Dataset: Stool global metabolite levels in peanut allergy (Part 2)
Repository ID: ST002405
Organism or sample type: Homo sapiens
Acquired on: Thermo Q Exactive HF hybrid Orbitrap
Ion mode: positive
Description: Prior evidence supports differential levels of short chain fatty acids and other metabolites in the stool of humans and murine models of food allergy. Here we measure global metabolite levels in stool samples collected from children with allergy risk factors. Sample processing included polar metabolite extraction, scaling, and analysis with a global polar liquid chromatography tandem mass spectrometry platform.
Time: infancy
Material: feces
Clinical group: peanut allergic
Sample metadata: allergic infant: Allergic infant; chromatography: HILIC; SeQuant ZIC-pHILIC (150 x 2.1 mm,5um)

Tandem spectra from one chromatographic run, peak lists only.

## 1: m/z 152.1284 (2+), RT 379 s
59.050=100%
73.066=15%
75.107=3%
75.112=2%
75.145=3%
77.821=2%
78.373=2%
78.412=2%
78.430=3%
78.447=4%
81.933=3%
85.698=3%
85.797=3%
89.060=5%
98.692=3%
98.726=2%
107.876=3%
110.061=2%
117.092=17%
124.076=3%
134.061=3%
135.101=16%

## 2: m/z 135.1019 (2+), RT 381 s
59.050=44%
61.338=22%
64.415=23%
72.825=26%
72.830=24%
73.065=100%
75.960=26%
77.942=35%
79.243=24%
79.248=28%
79.296=28%
79.302=29%
79.342=26%
82.806=24%
82.811=25%
82.833=27%
82.863=27%
86.515=24%
86.676=33%
90.759=27%
96.223=35%
121.781=30%

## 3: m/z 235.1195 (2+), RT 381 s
58.066=5%
70.066=8%
81.045=3%
82.053=7%
83.061=4%
86.097=82%
93.045=3%
110.072=24%
166.061=2%
207.124=3%
235.119=100%

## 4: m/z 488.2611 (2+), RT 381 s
69.071=6%
70.066=24%
86.097=3%
96.045=3%
97.029=3%
98.061=4%
98.097=4%
212.128=5%
213.124=17%
230.139=18%
248.150=4%
261.160=12%
289.156=4%
291.170=9%
309.181=18%
337.175=4%
339.155=3%
404.219=15%
434.228=6%
452.239=23%
470.249=13%
488.260=100%

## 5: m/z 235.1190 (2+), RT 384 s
58.066=6%
70.066=10%
82.053=7%
83.061=5%
86.097=95%
93.045=3%
110.072=23%
235.119=100%

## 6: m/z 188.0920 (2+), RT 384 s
79.099=9%
79.104=9%
79.152=9%
81.034=81%
82.066=24%
82.627=9%
82.653=8%
84.045=10%
86.381=9%
86.540=10%
90.522=9%
94.886=9%
110.060=79%
111.044=28%
128.071=59%
129.055=9%
140.070=100%
152.071=37%
152.735=10%
152.750=9%
170.082=74%
188.092=35%

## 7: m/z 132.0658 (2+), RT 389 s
54.124=5%
73.413=4%
75.791=4%
75.909=4%
77.941=5%
79.190=4%
79.217=5%
79.546=4%
82.890=4%
82.991=4%
86.061=5%
86.097=27%
86.361=5%
90.056=100%
104.790=4%
107.875=5%
121.781=5%
138.558=4%
144.901=4%
154.528=5%

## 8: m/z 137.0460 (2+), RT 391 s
55.030=1%
67.030=1%
82.041=2%
94.040=4%
110.035=10%
119.035=7%
120.039=2%
137.046=100%

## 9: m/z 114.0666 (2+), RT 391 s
68.050=6%
69.071=3%
70.693=1%
72.045=1%
72.606=1%
75.645=1%
75.693=1%
78.976=1%
78.994=1%
79.022=1%
79.054=3%
86.072=9%
86.411=1%
86.433=1%
90.368=1%
90.535=1%
96.081=4%
96.220=1%
104.082=1%
107.875=1%
114.067=100%
119.634=1%

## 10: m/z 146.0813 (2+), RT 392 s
64.416=3%
75.873=3%
79.191=6%
79.209=4%
79.214=4%
79.254=3%
82.829=3%
82.846=4%
86.061=100%
86.550=4%
87.045=3%
90.623=4%
90.701=4%
95.009=4%
100.076=30%
100.113=7%
107.880=4%
122.417=4%
128.071=4%
131.568=4%
146.081=20%
153.460=5%

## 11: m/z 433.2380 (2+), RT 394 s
57.034=2%
58.066=2%
60.082=5%
67.055=3%
81.071=3%
84.081=3%
85.029=38%
109.101=1%
122.027=2%
123.117=1%
130.086=6%
133.102=1%
144.102=6%
148.097=2%
151.112=3%
169.122=3%
253.143=17%
298.202=2%
300.371=2%
433.237=100%

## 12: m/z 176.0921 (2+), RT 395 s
70.066=32%
71.050=28%
72.266=3%
74.061=4%
78.675=3%
78.683=3%
82.152=3%
84.045=4%
85.990=3%
86.000=3%
88.076=15%
96.222=3%
99.045=4%
107.877=3%
112.076=14%
112.112=3%
130.065=19%
130.087=100%
130.123=62%
134.081=21%
158.082=19%
176.092=19%

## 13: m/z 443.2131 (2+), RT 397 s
56.050=4%
70.066=25%
74.061=12%
116.071=26%
199.107=4%
217.118=100%

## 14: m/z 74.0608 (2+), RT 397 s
56.050=97%
57.034=38%
74.061=100%
82.012=2%
85.785=2%

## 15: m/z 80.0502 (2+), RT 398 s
53.039=2%
80.050=100%

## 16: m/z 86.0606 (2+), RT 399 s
58.066=1%
58.935=1%
59.712=1%
62.254=1%
66.609=1%
69.034=7%
69.071=1%
70.697=1%
77.942=1%
78.431=1%
78.456=1%
78.493=1%
78.579=1%
78.686=1%
78.722=1%
86.061=100%
94.309=1%

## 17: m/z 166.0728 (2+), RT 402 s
74.024=3%
93.070=3%
103.055=14%
120.081=81%
124.051=4%
149.046=8%
166.072=100%

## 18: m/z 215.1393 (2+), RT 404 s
55.055=5%
70.066=100%
72.082=33%
116.071=61%
215.139=58%

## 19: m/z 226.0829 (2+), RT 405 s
69.045=2%
70.066=2%
95.024=7%
112.051=100%
190.062=3%
209.092=5%
226.083=3%

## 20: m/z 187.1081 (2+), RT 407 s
70.066=28%
95.061=7%
116.071=100%
187.108=32%

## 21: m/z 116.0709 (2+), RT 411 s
70.066=100%
116.071=26%

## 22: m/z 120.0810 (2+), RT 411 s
53.040=1%
56.050=1%
74.061=1%
77.039=1%
91.055=5%
93.070=7%
95.050=3%
103.055=36%
105.045=2%
118.066=1%
120.081=100%

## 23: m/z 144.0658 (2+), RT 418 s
56.050=5%
68.050=11%
70.066=9%
72.820=2%
74.024=3%
75.889=2%
79.160=3%
79.250=3%
79.258=3%
79.277=3%
79.303=3%
82.781=2%
82.807=3%
82.841=2%
85.029=3%
86.563=3%
86.616=5%
90.726=2%
98.061=100%
98.097=13%
104.800=2%
144.066=76%

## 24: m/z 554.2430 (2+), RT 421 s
56.050=8%
70.066=59%
74.061=10%
84.045=21%
102.055=7%
116.071=28%
120.066=43%
181.097=14%
209.092=23%
227.103=4%
310.140=9%
328.150=100%
554.245=13%

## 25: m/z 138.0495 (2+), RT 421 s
55.030=1%
79.190=1%
79.209=1%
79.214=1%
82.041=1%
83.044=1%
86.578=1%
94.040=1%
95.038=1%
95.044=4%
110.035=2%
111.039=8%
120.040=9%
138.050=100%
152.752=1%

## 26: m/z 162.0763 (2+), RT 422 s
56.050=34%
74.061=74%
75.380=2%
75.404=2%
78.690=2%
78.695=2%
78.754=2%
78.760=3%
82.227=4%
82.302=2%
84.045=16%
86.009=3%
90.111=2%
94.392=2%
98.061=6%
102.055=37%
116.071=11%
120.066=100%
121.085=10%
144.065=22%
162.076=2%
184.464=2%

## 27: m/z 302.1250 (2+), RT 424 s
70.066=4%
94.041=3%
103.055=9%
110.035=6%
116.071=4%
117.074=2%
119.036=4%
120.081=33%
137.046=100%
166.086=42%
285.127=4%

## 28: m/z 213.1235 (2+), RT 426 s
70.066=100%
116.071=18%
213.123=56%

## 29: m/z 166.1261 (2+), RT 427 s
93.071=3%
103.055=17%
120.081=100%
131.049=3%

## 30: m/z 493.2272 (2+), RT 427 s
56.050=4%
70.066=56%
74.061=11%
78.581=4%
82.116=2%
84.045=20%
85.889=3%
102.056=11%
103.054=6%
116.071=11%
120.066=48%
120.081=24%
166.086=12%
181.097=13%
209.092=22%
310.140=9%
328.150=100%
493.232=8%

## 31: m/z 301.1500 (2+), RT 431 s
70.066=51%
84.045=21%
116.071=100%
158.118=4%
169.061=5%
173.092=10%
266.113=5%
284.124=69%

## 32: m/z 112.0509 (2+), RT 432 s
67.030=1%
68.014=1%
69.045=6%
75.305=1%
75.383=1%
78.697=1%
78.754=1%
82.180=1%
85.977=1%
86.016=1%
86.363=1%
94.040=3%
95.024=20%
95.061=2%
96.226=1%
107.882=1%
112.051=100%

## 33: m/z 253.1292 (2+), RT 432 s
56.050=4%
70.066=6%
83.061=25%
93.045=17%
95.061=4%
110.072=100%
116.071=11%
136.087=5%
138.066=9%
156.077=15%
182.081=3%
235.119=78%
253.130=42%

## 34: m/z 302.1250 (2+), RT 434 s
70.066=5%
94.040=3%
103.055=8%
110.035=5%
116.071=6%
117.074=3%
119.035=4%
120.081=33%
137.046=100%
166.086=49%
285.127=6%

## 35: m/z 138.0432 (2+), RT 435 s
55.030=14%
56.033=12%
82.041=14%
83.044=20%
94.041=20%
95.038=16%
95.044=46%
110.035=35%
111.032=15%
111.039=93%
120.039=100%

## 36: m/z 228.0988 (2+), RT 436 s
56.050=6%
70.066=58%
71.069=34%
84.045=75%
85.048=44%
95.025=3%
112.051=70%
116.071=100%
117.074=89%
181.097=3%
182.101=29%
210.095=31%

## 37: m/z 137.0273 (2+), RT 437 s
55.019=6%
55.030=18%
67.030=7%
73.029=7%
82.041=26%
92.025=6%
94.040=54%
110.035=100%
119.035=99%

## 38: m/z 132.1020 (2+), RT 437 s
75.900=2%
79.239=2%
86.097=100%
107.883=3%
132.102=4%

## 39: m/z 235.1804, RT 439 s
58.066=3%
70.066=9%
82.053=5%
86.097=100%
110.072=31%
162.103=4%
235.180=59%

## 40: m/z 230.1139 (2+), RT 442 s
56.050=5%
74.061=14%
84.045=32%
111.055=7%
140.071=13%
167.082=5%
169.061=19%
172.061=5%
185.092=6%
195.077=25%
213.087=100%
230.115=12%

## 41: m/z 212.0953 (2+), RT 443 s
58.066=5%
59.050=1%
70.066=1%
72.082=5%
88.076=1%
90.092=3%
123.011=3%
125.071=1%
168.069=1%
195.076=3%
212.095=100%

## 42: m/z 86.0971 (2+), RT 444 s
64.415=4%
68.998=15%
69.071=6%
70.693=4%
70.697=4%
75.457=4%
78.698=4%
78.777=3%
78.783=5%
78.788=4%
78.824=4%
82.230=4%
82.326=4%
82.331=3%
82.430=4%
83.296=4%
83.492=3%
86.097=100%
90.083=5%
94.505=3%
99.151=4%
104.175=4%

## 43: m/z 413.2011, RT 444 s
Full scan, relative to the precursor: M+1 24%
70.066=20%
116.071=30%
187.108=100%
413.206=2%

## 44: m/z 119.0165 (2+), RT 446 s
55.019=100%
119.016=15%

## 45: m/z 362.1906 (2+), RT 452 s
84.045=2%
86.097=41%
132.102=100%
231.097=7%

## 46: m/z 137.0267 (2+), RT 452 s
55.019=100%
65.006=44%
73.029=84%
82.041=7%
94.040=23%
110.035=38%
119.016=50%
119.035=33%

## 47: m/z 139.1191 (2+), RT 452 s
55.019=4%
73.029=3%
81.045=3%
92.111=100%
139.119=6%

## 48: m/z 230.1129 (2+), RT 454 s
56.050=5%
74.061=14%
84.045=32%
111.056=6%
112.076=2%
140.071=12%
167.081=7%
169.061=20%
172.060=2%
185.092=8%
195.076=27%
213.087=100%
230.115=10%

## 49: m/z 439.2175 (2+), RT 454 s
70.066=52%
116.071=5%
213.123=100%
300.365=3%

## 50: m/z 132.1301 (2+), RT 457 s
86.097=100%

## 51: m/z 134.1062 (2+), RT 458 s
69.899=3%
74.061=5%
75.825=3%
75.854=3%
79.156=4%
79.186=4%
79.289=4%
79.298=3%
79.352=4%
82.723=3%
82.743=3%
82.755=3%
86.097=100%
86.366=3%
86.600=3%
87.101=12%
88.103=22%
95.251=2%
107.881=3%
121.786=3%
134.107=5%
146.805=2%

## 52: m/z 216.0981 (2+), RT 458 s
56.050=10%
59.061=2%
70.066=6%
71.069=4%
72.082=4%
85.040=11%
98.024=8%
116.071=7%
117.074=5%
125.035=10%
155.045=7%
157.060=6%
181.061=25%
199.071=100%
216.098=5%

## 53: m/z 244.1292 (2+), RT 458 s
56.050=6%
70.066=30%
78.570=2%
83.061=15%
84.045=36%
116.071=37%
181.097=6%
209.092=8%
226.119=54%
227.102=100%
244.128=5%

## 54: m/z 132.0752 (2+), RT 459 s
86.097=100%

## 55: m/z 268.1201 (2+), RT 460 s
56.050=3%
70.066=31%
84.045=34%
86.097=9%
116.071=43%
132.102=21%
137.027=3%
137.046=2%
152.057=4%
181.097=8%
209.092=10%
227.103=100%

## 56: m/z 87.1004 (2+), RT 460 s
64.417=14%
75.275=14%
75.307=14%
77.946=14%
78.551=16%
78.583=17%
78.612=16%
78.617=14%
78.648=14%
78.667=13%
82.044=13%
82.050=15%
82.115=16%
82.146=14%
87.100=100%
89.931=17%
90.003=14%
94.286=12%
94.342=12%
95.908=12%
96.226=12%
103.978=14%

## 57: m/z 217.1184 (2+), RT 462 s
56.050=9%
70.066=39%
74.061=39%
116.071=100%
144.081=6%
199.108=11%
217.118=49%

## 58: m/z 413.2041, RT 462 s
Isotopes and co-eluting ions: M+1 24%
70.066=21%
116.071=29%
187.108=100%
413.206=3%

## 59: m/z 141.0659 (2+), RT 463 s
68.050=2%
81.045=49%
95.061=23%
123.056=100%
141.066=32%

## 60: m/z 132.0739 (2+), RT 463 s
86.097=100%

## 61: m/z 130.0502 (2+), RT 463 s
56.050=5%
84.045=100%
84.081=14%
130.050=20%

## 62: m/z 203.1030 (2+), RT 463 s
60.045=28%
70.066=36%
116.071=100%
157.097=4%
185.092=9%
203.103=46%

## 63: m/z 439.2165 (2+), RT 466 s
70.066=48%
116.071=6%
213.123=100%
